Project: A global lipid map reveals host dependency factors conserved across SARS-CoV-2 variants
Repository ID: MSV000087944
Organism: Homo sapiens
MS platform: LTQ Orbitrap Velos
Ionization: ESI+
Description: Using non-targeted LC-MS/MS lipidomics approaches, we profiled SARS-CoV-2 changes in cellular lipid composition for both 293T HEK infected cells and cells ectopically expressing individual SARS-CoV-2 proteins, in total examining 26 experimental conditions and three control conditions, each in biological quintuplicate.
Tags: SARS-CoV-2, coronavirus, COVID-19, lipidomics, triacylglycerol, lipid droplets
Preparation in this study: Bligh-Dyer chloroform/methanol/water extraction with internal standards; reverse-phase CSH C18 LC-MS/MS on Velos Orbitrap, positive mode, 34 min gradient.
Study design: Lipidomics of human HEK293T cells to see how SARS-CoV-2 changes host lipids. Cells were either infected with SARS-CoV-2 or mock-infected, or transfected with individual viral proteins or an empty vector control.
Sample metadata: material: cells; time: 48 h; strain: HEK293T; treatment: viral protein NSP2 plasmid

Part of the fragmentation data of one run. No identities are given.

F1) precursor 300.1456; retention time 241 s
Peak m/z | 268.325 | 282.302 | 283.339 | 238.285 | 264.103 | 165.199 | 241.126 | 137.010 | 198.166 | 227.274 | 265.131 | 226.150 | 267.278 | 204.095 | 131.056 | 254.243
Relative | 100 | 55 | 52 | 41 | 15 | 11 | 10 | 6 | 6 | 6 | 5 | 5 | 5 | 4 | 4 | 2

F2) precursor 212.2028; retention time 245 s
Peak m/z | 179.146 | 138.163 | 180.166 | 86.118 | 195.174 | 58.087 | 127.172 | 142.037 | 112.122 | 141.098
Relative | 100 | 28 | 25 | 24 | 24 | 23 | 22 | 11 | 9 | 9

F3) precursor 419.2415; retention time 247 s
Peak m/z | 275.155 | 149.040 | 359.055 | 400.370 | 401.747 | 293.145 | 256.185 | 402.449 | 336.683 | 218.955 | 265.276 | 357.411 | 337.307 | 372.850 | 334.193 | 360.676 | 100.095 | 331.365
Relative | 100 | 46 | 38 | 34 | 27 | 26 | 24 | 22 | 20 | 18 | 17 | 15 | 14 | 13 | 13 | 11 | 8 | 8

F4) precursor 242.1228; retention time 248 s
Peak m/z | 242.121 | 118.111 | 221.002 | 143.101 | 225.832 | 193.124
Relative | 100 | 2 | 2 | 2 | 2 | 1

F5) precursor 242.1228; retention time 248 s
Peak m/z | 225.236 | 224.178 | 168.065 | 207.262 | 165.179 | 155.137 | 189.160 | 172.166 | 201.001 | 223.160 | 183.184 | 158.206 | 182.220 | 100.033
Relative | 100 | 53 | 16 | 15 | 15 | 14 | 14 | 13 | 12 | 10 | 9 | 2 | 2 | 2

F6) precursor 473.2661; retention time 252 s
Peak m/z | 388.184 | 297.210 | 404.949 | 357.202 | 415.265 | 443.843 | 412.995 | 456.294 | 185.051 | 455.425 | 416.173 | 255.243 | 440.862 | 386.242 | 312.375 | 344.287 | 401.955 | 169.155
Relative | 100 | 88 | 80 | 74 | 60 | 58 | 53 | 52 | 51 | 45 | 41 | 37 | 34 | 23 | 21 | 20 | 19 | 17

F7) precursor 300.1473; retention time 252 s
Peak m/z | 300.146 | 268.262 | 283.742 | 151.852 | 250.041 | 268.162 | 163.942 | 96.033 | 267.081 | 192.837
Relative | 100 | 2 | 1 | 1 | 1 | 1 | 1 | 1 | 1 | 1

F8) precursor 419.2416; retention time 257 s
Peak m/z | 293.250 | 401.412 | 402.245 | 265.235 | 275.140 | 331.363 | 285.226 | 383.368 | 148.904 | 387.286 | 343.114 | 299.367 | 323.143 | 232.122 | 372.227 | 400.456 | 375.272 | 135.140
Relative | 100 | 92 | 85 | 62 | 58 | 49 | 48 | 40 | 34 | 33 | 19 | 17 | 15 | 15 | 14 | 11 | 11 | 10

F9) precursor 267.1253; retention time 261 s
Peak m/z | 249.203 | 107.124 | 211.047 | 101.116 | 71.058 | 250.126 | 159.007 | 207.015 | 86.086 | 231.232 | 99.067 | 176.128 | 83.053 | 161.033 | 165.183 | 155.090 | 147.111 | 201.024
Relative | 100 | 36 | 28 | 27 | 21 | 18 | 12 | 12 | 8 | 7 | 7 | 6 | 6 | 5 | 4 | 3 | 3 | 3

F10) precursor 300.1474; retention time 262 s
Peak m/z | 300.145 | 268.263 | 282.277 | 282.244 | 235.811 | 173.040 | 196.062 | 188.005 | 272.818 | 93.884 | 101.140
Relative | 100 | 2 | 1 | 1 | 1 | 1 | 1 | 1 | 1 | 1 | 1

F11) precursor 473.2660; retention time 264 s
Peak m/z | 456.383 | 415.117 | 391.263 | 390.404 | 367.885 | 455.314 | 412.854 | 249.142 | 241.036 | 283.235 | 357.233 | 463.730 | 457.286 | 356.402 | 371.360 | 336.235 | 229.181 | 373.348
Relative | 100 | 69 | 52 | 35 | 32 | 25 | 23 | 20 | 19 | 15 | 14 | 14 | 14 | 14 | 14 | 11 | 10 | 8

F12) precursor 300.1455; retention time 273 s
Peak m/z | 300.145 | 268.263 | 239.249 | 217.906 | 180.977 | 105.133 | 227.917 | 183.923 | 259.716 | 106.913 | 121.067 | 179.192
Relative | 100 | 2 | 2 | 1 | 1 | 1 | 1 | 1 | 1 | 1 | 1 | 1

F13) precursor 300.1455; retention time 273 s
Peak m/z | 282.320 | 283.352 | 254.239 | 240.119 | 214.962 | 253.152 | 259.049 | 129.056 | 191.201 | 227.818
Relative | 100 | 86 | 15 | 13 | 13 | 11 | 10 | 3 | 3 | 3

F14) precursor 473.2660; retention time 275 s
Peak m/z | 456.387 | 415.232 | 391.237 | 464.008 | 434.285 | 330.652 | 455.210 | 329.314 | 121.979 | 367.393 | 320.968 | 385.267 | 215.166 | 339.019 | 405.017 | 414.411 | 297.223 | 309.091
Relative | 100 | 62 | 47 | 36 | 32 | 30 | 30 | 25 | 23 | 21 | 21 | 13 | 12 | 11 | 10 | 9 | 8 | 8

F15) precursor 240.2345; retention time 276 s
Peak m/z | 206.194 | 150.170 | 222.206 | 168.138 | 196.106 | 125.166 | 136.033 | 181.180 | 207.184 | 72.097 | 138.040 | 101.138 | 180.216 | 81.024 | 95.125
Relative | 100 | 84 | 82 | 79 | 58 | 55 | 54 | 53 | 40 | 36 | 20 | 16 | 15 | 11 | 10

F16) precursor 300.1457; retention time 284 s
Peak m/z | 300.145 | 268.263 | 209.073 | 289.340 | 171.887 | 297.047 | 219.061 | 215.827 | 230.791 | 285.890 | 93.902 | 92.881 | 228.942
Relative | 100 | 2 | 1 | 1 | 1 | 1 | 1 | 1 | 1 | 1 | 1 | 1 | 1

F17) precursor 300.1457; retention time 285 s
Peak m/z | 282.351 | 283.266 | 116.140 | 269.260 | 240.196 | 264.314 | 243.954 | 99.119 | 281.349 | 257.261 | 134.179 | 259.114 | 182.214 | 81.065 | 265.195 | 221.200 | 271.331 | 218.175
Relative | 100 | 63 | 32 | 31 | 24 | 14 | 13 | 12 | 10 | 10 | 9 | 6 | 6 | 6 | 6 | 5 | 5 | 4

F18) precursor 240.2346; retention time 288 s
Peak m/z | 181.100 | 222.172 | 136.068 | 134.168 | 139.125 | 180.207 | 155.003 | 168.164 | 198.080 | 207.187 | 206.023 | 133.062 | 177.216 | 166.136 | 162.107 | 198.997 | 194.063
Relative | 100 | 59 | 52 | 22 | 22 | 21 | 18 | 18 | 14 | 10 | 10 | 10 | 10 | 8 | 8 | 7 | 2

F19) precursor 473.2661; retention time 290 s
Peak m/z | 456.341 | 391.050 | 240.866 | 287.039 | 432.045 | 431.265 | 415.266 | 397.261 | 354.863 | 385.683 | 394.415 | 399.202 | 437.055 | 412.984 | 428.924 | 454.952 | 283.263 | 262.927
Relative | 100 | 82 | 54 | 30 | 27 | 25 | 25 | 20 | 18 | 18 | 14 | 12 | 12 | 10 | 9 | 8 | 7 | 6

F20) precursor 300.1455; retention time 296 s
Peak m/z | 300.145 | 268.264 | 150.911 | 256.976 | 237.124 | 122.018 | 93.883 | 277.212
Relative | 100 | 1 | 1 | 1 | 1 | 1 | 1 | 1

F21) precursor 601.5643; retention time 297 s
Peak m/z | 301.356 | 543.291 | 557.345 | 583.624 | 467.321 | 484.286 | 544.929 | 584.556 | 503.674 | 541.359 | 313.157 | 520.185 | 445.330 | 415.230 | 558.040 | 204.982 | 515.857 | 442.257
Relative | 100 | 26 | 23 | 21 | 21 | 20 | 18 | 15 | 10 | 10 | 10 | 10 | 10 | 9 | 9 | 8 | 8 | 7

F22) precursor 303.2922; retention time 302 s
Peak m/z | 242.281 | 241.302
Relative | 100 | 72

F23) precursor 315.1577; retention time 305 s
Peak m/z | 165.149 | 178.144 | 255.214 | 120.943 | 297.136 | 233.184 | 85.073 | 259.300 | 283.276 | 229.827 | 217.979 | 241.240 | 286.067 | 67.016 | 269.298 | 227.264 | 209.202
Relative | 100 | 96 | 54 | 50 | 49 | 42 | 41 | 41 | 41 | 39 | 35 | 30 | 29 | 17 | 17 | 8 | 7

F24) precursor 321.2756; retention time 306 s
Peak m/z | 215.258 | 303.301 | 261.175 | 263.161 | 239.010 | 117.043 | 304.181 | 235.116 | 291.180 | 289.305 | 203.180 | 141.172 | 245.187 | 224.251
Relative | 100 | 88 | 23 | 20 | 12 | 11 | 10 | 7 | 6 | 5 | 3 | 3 | 2 | 2

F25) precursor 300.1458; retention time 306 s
Peak m/z | 300.145 | 90.056 | 282.245 | 232.235 | 93.865 | 135.883 | 194.024 | 186.236
Relative | 100 | 2 | 1 | 1 | 1 | 1 | 1 | 1

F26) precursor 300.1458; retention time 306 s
Peak m/z | 282.348 | 90.058 | 283.248 | 212.117 | 264.188 | 229.193 | 214.244 | 244.216 | 157.106 | 74.077 | 199.162 | 254.286 | 256.201 | 273.343 | 172.212
Relative | 100 | 18 | 9 | 9 | 7 | 6 | 5 | 4 | 4 | 4 | 3 | 3 | 2 | 2 | 2

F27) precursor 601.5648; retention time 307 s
Peak m/z | 301.316 | 543.168 | 516.170 | 565.841 | 148.102 | 584.469 | 518.977 | 583.316 | 483.303 | 540.829 | 485.420 | 175.087 | 469.512 | 544.582 | 443.332 | 451.177 | 560.592 | 359.000
Relative | 100 | 47 | 35 | 29 | 28 | 28 | 28 | 27 | 19 | 18 | 16 | 15 | 15 | 14 | 13 | 13 | 13 | 12

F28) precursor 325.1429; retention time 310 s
Peak m/z | 143.005 | 307.337 | 247.309 | 176.998 | 219.947 | 230.867 | 308.759 | 209.145 | 155.112 | 282.111 | 163.196 | 185.111 | 279.059 | 306.270 | 271.177 | 136.950 | 265.306 | 179.074
Relative | 100 | 84 | 27 | 20 | 17 | 16 | 10 | 10 | 10 | 8 | 8 | 8 | 6 | 5 | 5 | 4 | 3 | 3

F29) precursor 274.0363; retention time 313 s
Peak m/z | 167.994 | 107.049 | 274.036
Relative | 100 | 18 | 2

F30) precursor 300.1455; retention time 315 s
Peak m/z | 300.145 | 246.285 | 125.949 | 253.000 | 99.062 | 216.161 | 115.956
Relative | 100 | 1 | 1 | 1 | 1 | 1 | 1

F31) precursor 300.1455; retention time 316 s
Peak m/z | 282.285 | 283.236 | 268.194 | 240.203 | 90.106 | 225.105 | 291.274 | 269.280 | 111.043 | 227.229 | 187.085 | 71.972 | 83.113 | 256.273 | 244.012 | 169.144 | 240.902 | 188.007
Relative | 100 | 66 | 30 | 20 | 14 | 11 | 9 | 8 | 7 | 6 | 5 | 4 | 4 | 4 | 3 | 2 | 2 | 2

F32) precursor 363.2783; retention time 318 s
Peak m/z | 266.248 | 302.225 | 363.278 | 327.302 | 324.039 | 112.027 | 110.928
Relative | 100 | 96 | 24 | 5 | 1 | 1 | 1

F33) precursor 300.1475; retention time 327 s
Peak m/z | 300.146 | 155.807 | 266.020 | 268.263 | 249.972 | 269.266 | 282.028 | 112.933 | 116.881 | 109.922 | 150.930
Relative | 100 | 1 | 1 | 1 | 1 | 1 | 1 | 1 | 1 | 1 | 1

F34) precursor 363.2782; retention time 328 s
Peak m/z | 266.248 | 302.225 | 363.278 | 327.301 | 266.289 | 266.196
Relative | 100 | 44 | 14 | 6 | 1 | 1

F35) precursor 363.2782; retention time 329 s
Peak m/z | 302.174 | 327.261 | 266.229 | 302.836 | 149.040 | 247.131 | 195.109 | 345.340
Relative | 100 | 39 | 26 | 3 | 2 | 2 | 1 | 1

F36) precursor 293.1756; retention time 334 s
Peak m/z | 237.108 | 275.334 | 265.320 | 219.142 | 238.299 | 229.257 | 249.265 | 248.131 | 197.220 | 99.111 | 149.103 | 261.305 | 257.259 | 97.002 | 81.102 | 211.023 | 193.838 | 209.260
Relative | 100 | 30 | 10 | 4 | 4 | 3 | 3 | 3 | 3 | 2 | 2 | 2 | 2 | 2 | 2 | 1 | 1 | 1

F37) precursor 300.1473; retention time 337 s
Peak m/z | 300.145 | 282.244 | 263.901 | 191.938 | 163.808 | 244.098 | 164.875 | 241.161 | 179.068 | 98.888
Relative | 100 | 1 | 1 | 1 | 1 | 1 | 1 | 1 | 1 | 1

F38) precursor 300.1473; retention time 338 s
Peak m/z | 282.317 | 283.339 | 271.331 | 199.209 | 207.245 | 240.193 | 167.042 | 239.135 | 265.246 | 90.096 | 109.127 | 222.278 | 229.050 | 250.315 | 117.084 | 227.842
Relative | 100 | 85 | 33 | 27 | 17 | 17 | 17 | 13 | 11 | 10 | 7 | 7 | 5 | 5 | 4 | 4

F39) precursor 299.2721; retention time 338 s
Peak m/z | 281.299 | 271.317 | 238.284 | 99.131 | 253.306 | 239.262 | 183.161 | 194.214 | 263.319 | 282.322 | 199.035 | 97.014 | 176.178 | 162.165 | 217.230 | 283.186 | 139.002 | 235.781
Relative | 100 | 75 | 57 | 39 | 34 | 25 | 22 | 20 | 16 | 15 | 13 | 7 | 6 | 5 | 5 | 4 | 3 | 3

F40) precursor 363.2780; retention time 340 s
Peak m/z | 266.248 | 302.225 | 363.278 | 327.301 | 204.939
Relative | 100 | 54 | 14 | 10 | 1

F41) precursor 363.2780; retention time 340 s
Peak m/z | 302.217 | 327.341 | 266.247 | 247.086 | 300.969
Relative | 100 | 43 | 17 | 2 | 1

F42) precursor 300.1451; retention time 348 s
Peak m/z | 271.319 | 282.306 | 281.324 | 100.109 | 256.322 | 218.920 | 269.239 | 220.265 | 253.748 | 255.284 | 149.178 | 225.244 | 240.176
Relative | 100 | 40 | 28 | 13 | 5 | 3 | 3 | 3 | 3 | 2 | 2 | 1 | 1

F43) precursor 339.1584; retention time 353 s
Peak m/z | 142.985 | 265.328 | 304.344 | 281.288 | 184.170 | 246.166 | 282.319 | 247.140 | 198.847 | 273.340 | 311.277 | 237.186 | 149.172 | 111.101 | 267.299 | 180.196 | 186.174 | 293.295
Relative | 100 | 86 | 32 | 28 | 12 | 11 | 10 | 10 | 10 | 9 | 8 | 8 | 7 | 7 | 7 | 6 | 6 | 6

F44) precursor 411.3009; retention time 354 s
Peak m/z | 353.386 | 393.283 | 369.206 | 337.416 | 323.303 | 271.302 | 165.068 | 261.316 | 329.037 | 351.229 | 315.261 | 137.147 | 285.204 | 394.353 | 161.147 | 115.044 | 238.255 | 225.173
Relative | 100 | 99 | 35 | 25 | 12 | 10 | 9 | 9 | 8 | 8 | 8 | 7 | 6 | 5 | 5 | 4 | 4 | 4

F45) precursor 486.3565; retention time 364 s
Peak m/z | 469.379 | 399.288 | 360.226 | 468.159 | 359.193 | 426.100 | 399.951 | 292.354 | 405.306 | 441.320 | 329.349 | 371.338 | 398.343 | 393.713 | 428.453 | 370.238 | 404.186 | 477.485
Relative | 100 | 65 | 12 | 7 | 6 | 6 | 6 | 6 | 4 | 3 | 3 | 3 | 3 | 3 | 3 | 3 | 2 | 2

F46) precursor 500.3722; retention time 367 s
Peak m/z | 359.264 | 482.294 | 483.338 | 399.343 | 442.302 | 441.347 | 465.392 | 357.202 | 385.057 | 262.132 | 267.198 | 213.137 | 159.081 | 414.893 | 383.200 | 343.095 | 491.523 | 264.294
Relative | 100 | 19 | 11 | 8 | 6 | 5 | 5 | 4 | 4 | 3 | 3 | 3 | 3 | 3 | 3 | 3 | 3 | 3

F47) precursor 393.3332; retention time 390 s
Peak m/z | 375.423 | 155.028 | 172.158 | 319.323 | 223.025 | 287.285 | 247.182 | 266.977 | 280.294 | 376.357 | 275.193 | 295.189 | 276.218 | 281.173 | 264.311 | 361.131 | 262.128 | 352.189
Relative | 100 | 86 | 54 | 43 | 26 | 23 | 22 | 21 | 21 | 21 | 17 | 16 | 15 | 13 | 13 | 12 | 12 | 11

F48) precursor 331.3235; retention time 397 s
Peak m/z | 270.270 | 269.267 | 268.265 | 324.052 | 272.108 | 217.100 | 168.002 | 173.159
Relative | 100 | 26 | 11 | 1 | 1 | 1 | 1 | 1

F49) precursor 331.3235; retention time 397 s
Peak m/z | 269.315 | 270.308 | 268.349
Relative | 100 | 24 | 16

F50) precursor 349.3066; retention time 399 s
Peak m/z | 331.320 | 233.135 | 149.041 | 153.037 | 312.734 | 98.979 | 303.171 | 279.179 | 306.349 | 265.218 | 125.021 | 109.144 | 315.122 | 195.224 | 235.299 | 307.240 | 57.034 | 251.150
Relative | 100 | 68 | 60 | 56 | 34 | 24 | 18 | 17 | 15 | 14 | 13 | 13 | 11 | 11 | 10 | 9 | 9 | 8

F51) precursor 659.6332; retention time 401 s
Peak m/z | 642.621 | 641.423 | 599.146 | 460.363 | 507.386 | 601.322 | 265.999 | 579.976 | 575.190 | 547.492 | 481.342 | 329.410 | 577.286 | 473.215 | 309.263 | 553.281 | 583.350 | 585.594
Relative | 100 | 34 | 33 | 21 | 13 | 13 | 11 | 11 | 9 | 9 | 7 | 7 | 7 | 7 | 6 | 6 | 6 | 6

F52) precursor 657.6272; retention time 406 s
Peak m/z | 329.354 | 268.202 | 599.293 | 640.653 | 595.268 | 639.525 | 537.475 | 559.414 | 613.141 | 519.392 | 641.492 | 583.329 | 581.626 | 542.675 | 515.359 | 575.035 | 571.916 | 459.242
Relative | 100 | 34 | 34 | 26 | 23 | 21 | 18 | 14 | 13 | 12 | 12 | 12 | 11 | 11 | 10 | 10 | 9 | 9

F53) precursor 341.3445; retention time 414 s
Peak m/z | 84.096 | 85.086 | 114.091 | 267.335 | 115.093 | 268.331 | 272.340 | 281.216 | 321.763 | 112.987
Relative | 100 | 53 | 27 | 16 | 13 | 6 | 2 | 2 | 1 | 1

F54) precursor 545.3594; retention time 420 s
Peak m/z | 527.264 | 528.130 | 485.313 | 486.685 | 526.630 | 385.316 | 463.088 | 442.385 | 447.325 | 443.445 | 371.243 | 258.976 | 401.216 | 452.748 | 457.802 | 460.284 | 501.416 | 422.339
Relative | 100 | 94 | 43 | 41 | 27 | 20 | 19 | 19 | 16 | 16 | 13 | 13 | 12 | 11 | 11 | 10 | 10 | 9

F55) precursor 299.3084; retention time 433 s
Peak m/z | 268.264 | 299.307 | 282.280
Relative | 100 | 76 | 16

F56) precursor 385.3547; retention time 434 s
Peak m/z | 327.349 | 324.727 | 367.437 | 240.213 | 357.392 | 325.335 | 310.885 | 368.384 | 297.263 | 286.257 | 282.896 | 347.429 | 123.064 | 342.396 | 253.184 | 329.223 | 240.852 | 225.129
Relative | 100 | 34 | 32 | 22 | 17 | 16 | 16 | 16 | 15 | 15 | 14 | 13 | 11 | 10 | 8 | 7 | 7 | 6

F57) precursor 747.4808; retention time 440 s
Peak m/z | 730.481 | 547.450 | 548.522 | 183.995 | 689.383 | 662.993 | 729.665 | 666.197 | 690.176 | 185.079 | 685.911 | 631.144 | 309.127 | 545.572 | 611.274 | 647.699 | 607.339 | 606.637
Relative | 100 | 76 | 72 | 50 | 49 | 40 | 39 | 30 | 29 | 24 | 20 | 18 | 18 | 16 | 15 | 15 | 14 | 14

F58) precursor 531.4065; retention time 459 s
Peak m/z | 184.074 | 185.077 | 186.078 | 104.107 | 531.405 | 513.402
Relative | 100 | 38 | 25 | 5 | 2 | 2

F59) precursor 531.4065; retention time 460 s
Peak m/z | 184.099 | 512.514 | 513.495 | 185.100 | 186.078 | 511.601 | 124.981 | 472.427
Relative | 100 | 67 | 47 | 33 | 14 | 4 | 2 | 1

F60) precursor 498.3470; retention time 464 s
Peak m/z | 480.396 | 184.056 | 479.443 | 185.054 | 186.079 | 104.066 | 478.416 | 105.073 | 481.253
Relative | 100 | 27 | 26 | 13 | 8 | 7 | 4 | 3 | 2
